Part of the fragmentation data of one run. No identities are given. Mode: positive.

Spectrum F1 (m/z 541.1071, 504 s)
<peaks>
107.0883   57
121.0818   54
123.0963   53
149.0448   100
281.0482   54
282.0483   57
282.2823   60
501.4680   54
539.2090   77
539.4120   67
</peaks>

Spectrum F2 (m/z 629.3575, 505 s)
<peaks>
133.0941   78
147.1217   77
184.8858   78
222.1425   73
226.9442   78
340.3612   75
375.2016   100
625.4161   87
626.5215   82
627.5311   85
</peaks>

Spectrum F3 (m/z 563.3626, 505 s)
<peaks>
209.0512   15
227.2082   23
282.2790   14
451.2860   14
523.3165   18
560.4925   20
561.3215   19
561.3925   17
561.4928   22
563.3700   100
</peaks>

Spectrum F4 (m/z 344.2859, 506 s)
<peaks>
174.0911   10
216.1410   7
230.1518   15
245.1722   5
258.1848   6
272.2084   5
314.2479   21
328.2624   100
329.2690   49
330.2729   9
</peaks>

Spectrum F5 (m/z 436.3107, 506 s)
<peaks>
111.1202   28
132.0789   22
338.2277   22
351.2208   27
365.2160   34
378.2344   44
380.2603   100
406.2778   36
420.2908   50
433.3528   31
</peaks>

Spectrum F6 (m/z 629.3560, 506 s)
<peaks>
107.0850   80
122.0958   100
163.1512   72
184.8994   78
187.0764   80
477.2016   73
580.6673   83
584.2556   72
595.4072   70
613.5273   75
</peaks>

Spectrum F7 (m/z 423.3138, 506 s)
<peaks>
110.0986   31
138.0862   48
149.0984   25
161.0504   26
222.9056   24
366.2307   34
379.2527   24
392.2561   50
407.2844   100
408.2856   41
</peaks>

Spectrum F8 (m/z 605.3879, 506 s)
<peaks>
157.8110   33
225.0780   78
327.0810   49
439.2114   32
495.2585   100
545.3751   35
567.4465   33
602.4561   31
603.4030   46
603.4485   46
</peaks>

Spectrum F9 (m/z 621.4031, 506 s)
<peaks>
170.0954   68
311.0715   79
327.0753   69
340.3651   100
440.2077   83
495.2628   82
511.2697   69
552.8268   69
592.1238   75
619.3964   83
</peaks>

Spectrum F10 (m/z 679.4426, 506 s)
<peaks>
122.0930   31
184.1019   36
289.1727   38
305.1254   31
441.2890   48
613.7936   33
676.4155   32
676.4655   53
677.4141   63
677.4543   100
</peaks>

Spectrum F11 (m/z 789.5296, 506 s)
<peaks>
123.0953   88
275.2112   58
279.0854   100
460.3013   61
551.3163   55
729.5092   60
786.5177   85
786.6074   71
787.0256   83
787.5397   87
</peaks>

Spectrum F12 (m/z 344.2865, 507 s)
<peaks>
230.1534   15
244.1678   7
245.1770   8
258.1837   5
314.2473   14
315.2501   4
328.2625   100
329.2687   39
330.2710   6
</peaks>

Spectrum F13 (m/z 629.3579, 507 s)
<peaks>
84.9064   51
122.0938   61
149.1350   59
153.1627   53
172.1029   47
487.2899   53
570.3544   51
599.3678   56
625.5490   50
627.4047   100
</peaks>

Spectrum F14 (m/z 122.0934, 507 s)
<peaks>
92.0526   37
94.9070   23
106.0674   100
107.0733   92
108.0140   26
108.0734   39
120.0744   26
122.0972   31
</peaks>

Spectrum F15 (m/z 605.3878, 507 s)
<peaks>
133.0644   54
225.0736   100
307.1141   48
327.0779   67
439.2100   98
495.2679   74
496.2675   71
545.3733   94
551.3298   49
603.3976   60
</peaks>

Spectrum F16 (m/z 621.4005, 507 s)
<peaks>
132.9910   40
148.9600   41
158.1088   39
242.9593   39
284.2053   50
551.3370   100
565.3837   47
579.4695   44
618.3865   40
619.4033   88
</peaks>

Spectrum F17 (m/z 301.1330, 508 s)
<peaks>
174.1219   43
186.0842   42
196.1180   44
212.1682   49
212.2305   97
231.0741   42
254.1897   58
272.1977   44
299.1477   69
299.2100   100
</peaks>

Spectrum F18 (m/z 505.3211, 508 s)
<peaks>
122.0982   60
204.1396   75
243.1207   61
263.2785   60
315.7547   59
331.2184   67
346.1809   68
464.2903   60
503.3187   72
503.4233   100
</peaks>

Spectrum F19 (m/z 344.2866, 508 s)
<peaks>
148.1087   6
216.1389   6
230.1500   10
244.1667   10
258.1853   7
314.2486   21
315.2497   11
328.2631   100
329.2675   53
330.2750   9
</peaks>

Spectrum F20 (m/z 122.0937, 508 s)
<peaks>
92.0609   20
93.0547   16
98.9752   18
106.0650   69
107.0730   100
108.0782   45
109.0841   28
122.0960   51
</peaks>

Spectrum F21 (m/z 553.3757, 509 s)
<peaks>
115.9641   44
180.1750   42
298.2223   48
384.2239   43
420.1713   47
511.3847   41
550.6159   74
551.2862   44
551.3748   100
551.6187   97
</peaks>

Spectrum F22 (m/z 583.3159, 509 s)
<peaks>
94.0712   54
123.1142   47
197.1312   49
225.0775   51
282.2629   48
561.7220   48
563.4783   52
581.3696   100
581.4762   67
581.5490   53
</peaks>

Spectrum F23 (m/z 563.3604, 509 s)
<peaks>
131.9304   61
147.1220   53
227.2027   53
299.3542   57
310.3152   82
337.1060   100
393.1603   70
449.2227   86
561.3703   88
561.4050   75
</peaks>

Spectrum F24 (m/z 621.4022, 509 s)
<peaks>
155.0629   45
158.9685   46
285.2603   46
383.1356   57
439.2026   58
495.2671   47
551.3305   81
583.3246   70
619.3887   64
619.4293   100
</peaks>

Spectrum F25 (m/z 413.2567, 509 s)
<peaks>
145.0867   45
168.0795   49
186.1359   58
230.1523   59
297.2263   47
324.6551   63
398.3341   100
410.3803   71
411.3736   47
411.4091   48
</peaks>

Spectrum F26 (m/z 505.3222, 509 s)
<peaks>
135.1263   100
151.1079   65
151.1446   62
172.1108   62
185.8970   62
335.0803   96
459.3545   79
502.5572   79
503.3162   82
503.4245   79
</peaks>

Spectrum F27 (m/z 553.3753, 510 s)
<peaks>
135.1203   25
185.8887   19
266.1962   28
270.2840   21
369.2117   30
484.5387   21
498.8334   36
550.6343   42
551.3647   100
551.6348   54
</peaks>

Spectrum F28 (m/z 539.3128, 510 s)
<peaks>
282.2745   8
385.1578   14
441.2157   41
442.2139   8
497.2775   100
497.6560   7
498.2753   21
499.2829   9
537.3166   7
537.4081   11
</peaks>

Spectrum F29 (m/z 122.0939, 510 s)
<peaks>
64.9930   12
69.0797   19
94.0615   21
106.0656   100
107.0714   58
108.0759   16
120.0787   23
122.0932   43
</peaks>

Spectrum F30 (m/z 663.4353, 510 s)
<peaks>
150.1222   38
383.1375   37
439.2063   100
440.2157   37
551.3221   45
552.3317   39
607.3933   50
661.4692   40
661.5255   36
663.4257   34
</peaks>

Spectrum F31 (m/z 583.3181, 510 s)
<peaks>
129.9897   21
142.0554   27
206.1035   22
441.2173   38
497.2733   100
498.2821   41
499.2856   35
539.3261   39
540.3312   27
581.3602   35
</peaks>

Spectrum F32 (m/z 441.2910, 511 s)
<peaks>
82.0766   90
171.0026   87
188.9924   82
199.1257   97
280.0999   93
352.8039   83
353.1703   78
369.1888   100
369.4413   78
395.3277   77
</peaks>

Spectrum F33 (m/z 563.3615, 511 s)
<peaks>
137.1336   83
146.0975   70
207.2280   70
251.0501   97
301.1507   87
309.3154   69
310.3103   100
451.2593   76
560.8868   76
561.3875   96
</peaks>

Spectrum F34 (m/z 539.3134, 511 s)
<peaks>
309.1173   7
386.1523   4
441.2117   34
442.2158   7
497.2783   100
498.2803   26
499.2877   7
500.2875   4
539.3155   7
</peaks>

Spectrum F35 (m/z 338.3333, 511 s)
<peaks>
97.1008   100
111.0760   41
121.1047   62
149.1331   66
170.1471   37
219.2034   38
227.1361   37
256.2503   38
281.1831   38
321.3490   43
</peaks>

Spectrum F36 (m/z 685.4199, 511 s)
<peaks>
151.1369   71
212.1330   68
467.7998   71
483.2464   67
571.3709   66
616.5773   72
618.5756   67
658.4405   80
682.4770   86
683.4230   100
</peaks>

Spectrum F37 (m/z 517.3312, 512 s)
<peaks>
147.1111   9
251.0450   100
252.0523   17
307.1090   65
308.1111   17
363.1699   73
364.1682   18
515.3517   12
515.3986   15
515.4335   22
</peaks>

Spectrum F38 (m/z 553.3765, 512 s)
<peaks>
117.9549   45
143.0827   52
197.9700   55
201.1613   44
234.2279   44
324.2707   45
369.2101   100
510.8220   50
511.3979   57
551.3674   88
</peaks>

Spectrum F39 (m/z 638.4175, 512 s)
<peaks>
106.0616   12
122.0961   100
124.0855   20
248.1800   13
251.0415   17
252.0517   15
307.1086   22
363.1650   21
419.2336   15
636.4470   13
</peaks>

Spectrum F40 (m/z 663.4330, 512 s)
<peaks>
327.0752   48
383.1372   57
439.2029   39
495.2603   91
495.2921   46
496.2665   41
551.3348   100
607.3838   45
661.4465   45
663.4390   61
</peaks>

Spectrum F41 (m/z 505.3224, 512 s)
<peaks>
133.1009   74
190.9511   70
279.1576   64
336.1697   62
465.3164   81
486.4237   60
502.3680   62
503.3141   100
503.3426   75
503.4160   75
</peaks>

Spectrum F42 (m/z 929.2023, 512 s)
<peaks>
223.0593   87
267.0213   100
287.0036   87
288.1594   97
295.7759   90
301.0501   83
301.8761   90
342.9880   80
372.1100   88
415.0390   87
</peaks>

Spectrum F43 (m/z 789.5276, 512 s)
<peaks>
130.1552   46
136.0517   47
145.0720   47
261.0776   47
279.0855   61
786.0447   53
786.5342   98
786.5720   50
787.0525   66
789.5317   100
</peaks>

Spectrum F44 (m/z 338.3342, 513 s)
<peaks>
91.0529   45
123.1228   42
135.1168   100
150.0989   42
154.1494   42
172.0870   42
182.0847   46
207.2135   41
250.1595   47
270.1890   39
</peaks>

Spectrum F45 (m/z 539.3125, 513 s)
<peaks>
95.0892   18
263.1329   14
282.2807   20
332.0988   14
441.0808   18
441.2157   26
442.2280   29
497.2767   100
498.2827   24
537.3894   15
</peaks>

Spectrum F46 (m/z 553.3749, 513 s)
<peaks>
159.0209   25
173.1251   22
175.1507   22
355.0804   22
433.5265   23
442.3106   23
461.3865   24
539.5837   23
550.6233   60
551.3716   100
</peaks>

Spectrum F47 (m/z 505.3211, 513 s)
<peaks>
105.0719   100
143.0582   92
165.0967   83
172.9811   83
173.1094   77
175.0975   82
189.1565   85
215.1150   80
503.2303   87
503.4238   83
</peaks>

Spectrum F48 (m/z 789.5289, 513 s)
<peaks>
124.0854   100
147.1169   77
207.1104   80
493.3228   71
495.2654   70
518.3534   72
607.3017   73
729.5151   80
730.5423   70
786.5413   95
</peaks>

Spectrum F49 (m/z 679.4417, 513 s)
<peaks>
98.8602   63
111.1181   50
147.9994   47
158.1437   57
439.2125   89
474.3145   55
511.2813   73
607.3754   69
648.3453   62
677.4586   100
</peaks>

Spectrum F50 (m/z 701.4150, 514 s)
<peaks>
129.9935   61
224.0720   81
302.2257   56
320.1491   82
485.3755   60
513.3220   64
587.4350   63
640.4507   73
664.3975   60
699.4854   100
</peaks>

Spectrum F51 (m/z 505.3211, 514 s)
<peaks>
111.1285   66
163.1486   77
171.0207   58
184.9048   66
252.8742   60
316.7949   59
501.3835   60
502.3672   88
502.4001   64
503.4235   100
</peaks>

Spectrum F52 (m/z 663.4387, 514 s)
<peaks>
226.9490   55
324.1849   42
327.0712   57
495.2679   98
535.3353   54
551.3179   100
607.3935   71
661.4289   62
661.4730   60
661.9064   48
</peaks>

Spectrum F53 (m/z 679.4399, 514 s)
<peaks>
120.0525   34
132.9885   35
228.1513   32
355.8871   37
399.1326   37
439.2017   33
443.1817   35
551.3204   100
567.3183   32
677.4385   61
</peaks>

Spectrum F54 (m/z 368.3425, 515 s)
<peaks>
57.0038   23
126.0915   37
127.0405   24
144.1028   23
158.1172   34
182.1535   31
200.1632   100
284.2993   65
285.2917   29
351.1606   23
</peaks>

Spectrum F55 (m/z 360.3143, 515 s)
<peaks>
115.9168   11
151.0343   11
159.1037   11
200.1098   11
226.9714   13
230.1535   21
301.2231   10
342.2823   40
343.2873   18
358.3082   100
</peaks>

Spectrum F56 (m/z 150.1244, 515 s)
<peaks>
106.0658   94
107.0670   45
117.0381   46
117.0575   49
120.0785   54
121.0817   59
132.0811   100
135.0993   45
136.0983   61
148.1181   35
</peaks>

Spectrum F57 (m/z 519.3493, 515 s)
<peaks>
107.0870   42
113.0906   49
188.0413   47
206.1948   51
314.2847   44
319.8667   52
407.2440   100
481.3322   47
517.3724   74
517.4388   50
</peaks>

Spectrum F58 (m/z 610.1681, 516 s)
<peaks>
149.0463   90
221.0888   75
266.9998   75
285.0070   96
355.0568   72
355.0799   100
356.0665   46
357.0703   71
400.9856   44
419.9950   41
</peaks>

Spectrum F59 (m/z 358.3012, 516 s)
<peaks>
123.1228   26
178.0862   27
198.0737   24
231.1569   34
246.1801   33
258.1331   23
342.2751   57
343.2831   46
344.2758   23
358.3065   100
</peaks>

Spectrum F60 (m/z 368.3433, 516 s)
<peaks>
95.0873   20
116.0754   20
131.0708   19
164.9049   22
200.1661   39
204.1791   21
240.1689   23
284.2932   100
285.3008   25
366.3701   34
</peaks>

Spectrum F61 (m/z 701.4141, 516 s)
<peaks>
132.0582   62
147.1121   58
177.1048   59
286.1367   94
292.1454   62
375.2441   63
459.1958   59
462.2863   100
555.4880   63
622.8007   65
</peaks>

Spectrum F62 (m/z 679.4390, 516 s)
<peaks>
399.1332   41
409.2593   35
439.2095   100
450.1982   36
455.2003   47
459.3024   35
567.3185   66
568.3209   46
636.5202   39
677.4514   73
</peaks>

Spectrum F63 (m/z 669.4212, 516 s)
<peaks>
116.9111   46
139.0702   45
149.1226   44
276.1331   45
283.2731   45
344.7672   47
391.1790   45
393.3037   67
667.4142   100
667.6042   84
</peaks>

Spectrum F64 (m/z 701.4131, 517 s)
<peaks>
96.0680   64
177.1128   79
209.0168   70
227.2233   66
304.1596   68
333.2133   72
433.2572   74
472.5649   74
591.3927   70
699.4685   100
</peaks>

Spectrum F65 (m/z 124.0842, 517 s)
<peaks>
47.9335   24
63.0611   9
104.0462   21
106.0654   64
107.0746   100
108.0801   20
120.0808   21
121.0902   35
122.0951   50
</peaks>

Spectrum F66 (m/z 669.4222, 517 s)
<peaks>
173.0806   96
214.1149   96
283.2598   88
287.1556   88
371.2835   100
467.2924   86
559.3792   92
565.3121   92
624.4163   98
663.4694   86
</peaks>

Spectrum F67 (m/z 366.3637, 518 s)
<peaks>
116.9757   100
203.1566   87
214.1498   100
222.0951   95
223.1345   89
252.8267   98
270.1825   98
284.2956   95
313.2658   87
331.2108   85
</peaks>

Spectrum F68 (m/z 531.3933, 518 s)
<peaks>
105.0024   71
109.0091   65
202.0715   64
214.8698   61
237.1676   68
271.2206   57
329.1384   63
340.1412   57
482.2322   59
529.3663   100
</peaks>

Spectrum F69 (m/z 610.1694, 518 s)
<peaks>
149.0451   52
221.0832   87
266.9990   81
267.9995   70
281.0513   86
285.0092   80
299.0617   75
355.0708   100
418.9893   48
608.4182   60
</peaks>

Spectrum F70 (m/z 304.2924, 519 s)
<peaks>
91.0514   76
108.0799   34
119.0730   42
136.0796   45
142.0765   35
212.2356   100
213.2429   66
275.1514   35
276.1494   38
304.2933   73
</peaks>

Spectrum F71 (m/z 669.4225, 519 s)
<peaks>
214.8696   74
275.1217   71
312.3326   71
363.2273   85
430.2004   71
531.3619   73
569.3683   80
644.6452   70
667.5527   97
667.8539   100
</peaks>

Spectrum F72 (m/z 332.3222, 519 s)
<peaks>
95.0600   21
106.0596   20
115.8888   29
171.8310   25
214.0971   21
227.2020   20
240.2679   100
240.3042   19
330.1426   23
330.2656   21
</peaks>

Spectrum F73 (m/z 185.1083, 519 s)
<peaks>
98.9620   100
105.0731   71
115.0504   63
117.0574   56
126.9641   51
128.0503   54
155.0604   96
156.0755   64
169.0739   100
170.0841   48
</peaks>

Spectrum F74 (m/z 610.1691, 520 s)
<peaks>
221.0849   40
266.9960   37
281.0512   45
285.0099   44
286.0089   22
299.0606   49
355.0672   53
356.0629   22
400.9835   24
608.4180   100
</peaks>

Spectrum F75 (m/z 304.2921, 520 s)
<peaks>
91.0538   37
121.0117   14
142.1122   26
142.9319   14
152.0535   18
173.1145   17
200.0844   17
210.0884   14
212.2373   100
213.2328   18
</peaks>

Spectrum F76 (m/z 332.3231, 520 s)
<peaks>
122.1023   32
212.8700   27
240.2653   100
240.3012   25
241.2749   35
249.1279   28
253.1336   29
274.1521   29
284.1413   25
332.3205   24
</peaks>

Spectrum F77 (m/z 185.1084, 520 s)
<peaks>
95.0717   50
114.9800   54
128.0623   53
155.0627   100
156.0672   51
168.0817   62
169.0707   56
170.0922   80
171.1044   52
172.0686   58
</peaks>

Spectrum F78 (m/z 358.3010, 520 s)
<peaks>
184.1044   19
187.0871   25
202.1263   28
246.1118   20
258.2193   21
302.2117   20
313.1811   21
328.2685   36
342.2749   100
356.2623   23
</peaks>

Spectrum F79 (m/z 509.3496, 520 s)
<peaks>
94.0671   73
119.0817   71
142.9367   71
155.0663   78
188.1149   79
399.3025   73
408.8043   83
435.2561   94
465.3080   78
507.3201   100
</peaks>

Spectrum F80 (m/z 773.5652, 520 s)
<peaks>
110.0777   12
149.0229   11
219.1734   100
220.1764   14
268.9796   12
305.1946   11
355.0647   21
385.2394   12
502.3374   15
772.0237   13
</peaks>

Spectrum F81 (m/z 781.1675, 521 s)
<peaks>
122.1068   64
158.9656   52
323.7297   57
355.0688   76
602.8851   53
611.1381   53
738.4822   53
779.0281   53
779.4994   100
779.5284   80
</peaks>

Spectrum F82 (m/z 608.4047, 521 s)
<peaks>
147.0647   34
221.0845   42
239.0952   44
266.9990   54
267.9969   34
281.0506   46
285.0081   54
299.0626   37
355.0706   100
356.0724   48
</peaks>

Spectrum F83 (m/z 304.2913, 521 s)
<peaks>
87.9259   37
89.0456   50
91.0532   70
190.1572   39
211.8464   35
212.2377   100
213.2464   34
226.2614   38
275.1549   38
283.0256   42
</peaks>

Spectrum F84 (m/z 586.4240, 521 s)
<peaks>
250.0613   22
306.1232   30
362.1871   60
363.1914   20
418.2508   57
419.2545   25
474.3102   100
475.3161   27
530.3727   32
531.3623   27
</peaks>

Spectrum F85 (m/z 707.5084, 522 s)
<peaks>
122.0963   100
251.2028   14
350.1591   13
362.1868   17
418.2440   19
474.3119   54
530.3722   31
586.4359   20
587.4507   13
669.4489   29
</peaks>

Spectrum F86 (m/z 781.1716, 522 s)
<peaks>
122.0956   48
179.1158   21
190.1654   22
196.1319   21
223.0693   34
341.0230   22
357.0663   24
474.3105   34
608.3993   28
781.1755   100
</peaks>

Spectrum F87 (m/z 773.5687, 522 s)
<peaks>
115.0720   30
147.0668   28
186.1248   34
219.1730   100
220.1789   64
223.0635   29
299.0626   36
341.0263   35
355.0681   33
551.3354   35
</peaks>

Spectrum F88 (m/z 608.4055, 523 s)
<peaks>
147.0656   37
221.0832   68
239.0957   51
266.9987   68
281.0526   89
285.0058   51
286.0117   36
299.0601   57
355.0685   100
418.9970   32
</peaks>

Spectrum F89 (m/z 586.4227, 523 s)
<peaks>
226.1016   18
250.0627   19
306.1218   69
362.1850   52
418.2492   90
419.2498   17
474.3091   100
475.3152   49
530.3763   44
531.3710   17
</peaks>

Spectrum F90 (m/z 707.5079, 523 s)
<peaks>
122.0965   100
123.0974   27
362.1849   9
418.2517   15
474.3119   15
475.3130   16
503.3289   7
530.3804   17
586.4373   15
705.4675   10
</peaks>

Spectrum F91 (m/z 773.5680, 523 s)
<peaks>
108.0822   14
207.0321   15
219.1730   100
223.0656   19
225.0484   16
247.1112   13
281.0494   23
297.0800   13
355.0646   39
429.0784   16
</peaks>

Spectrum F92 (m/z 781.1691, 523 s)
<peaks>
158.9644   70
223.0631   100
225.0399   91
227.0345   68
268.0049   82
281.0496   69
343.0254   99
357.0668   82
360.0247   79
779.5145   78
</peaks>

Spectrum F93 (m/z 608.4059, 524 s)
<peaks>
147.0645   46
148.0667   25
221.0836   62
239.0947   39
266.9967   59
281.0509   58
285.0101   58
299.0620   100
355.0688   49
400.9925   35
</peaks>

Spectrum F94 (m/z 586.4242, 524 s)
<peaks>
306.1270   28
307.1281   12
362.1855   62
363.1917   16
418.2502   48
419.2554   11
474.3108   100
475.3153   30
476.3242   11
530.3696   29
</peaks>

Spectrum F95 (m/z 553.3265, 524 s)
<peaks>
103.0537   33
175.0368   43
176.1419   34
185.1440   42
273.1644   33
337.3277   31
550.6332   100
551.3541   44
551.4126   32
551.6320   53
</peaks>

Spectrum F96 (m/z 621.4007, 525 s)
<peaks>
108.0821   47
219.1859   45
333.0678   100
333.6674   42
375.2286   47
521.2210   61
522.2122   42
579.4590   50
584.4767   53
619.4086   49
</peaks>

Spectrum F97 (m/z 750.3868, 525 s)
<peaks>
166.1648   14
226.9485   14
693.3322   25
694.3519   14
696.3425   14
708.4930   12
709.3771   100
710.3796   37
711.3779   68
712.3873   26
</peaks>

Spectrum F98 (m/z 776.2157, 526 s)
<peaks>
219.1705   71
223.0627   43
266.9987   39
281.0540   50
299.0599   37
341.0154   37
355.0675   100
356.0702   36
361.0372   32
774.5815   45
</peaks>

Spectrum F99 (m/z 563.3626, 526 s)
<peaks>
108.0799   36
122.1001   34
137.1287   34
151.8988   34
224.7516   42
227.1780   34
278.1574   36
324.0126   34
524.3882   35
561.3842   100
</peaks>

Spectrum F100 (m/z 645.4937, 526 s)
<peaks>
136.1098   7
383.3764   6
453.2945   6
586.4267   6
608.4197   100
609.4141   17
642.4236   9
642.9333   7
643.9077   6
645.4989   6
</peaks>

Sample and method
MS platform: maXis
Study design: A library of known pharmacologically active compounds was pooled by plate row and analysed by LC-MS/MS to build reference spectra for a spectral library. Each run holds a pool of compounds from one library stock plate, with no biological comparison.
Run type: standard
Dose: 10 µM
Extract: methanol
Dataset: NIH Pharmacologically Active Library
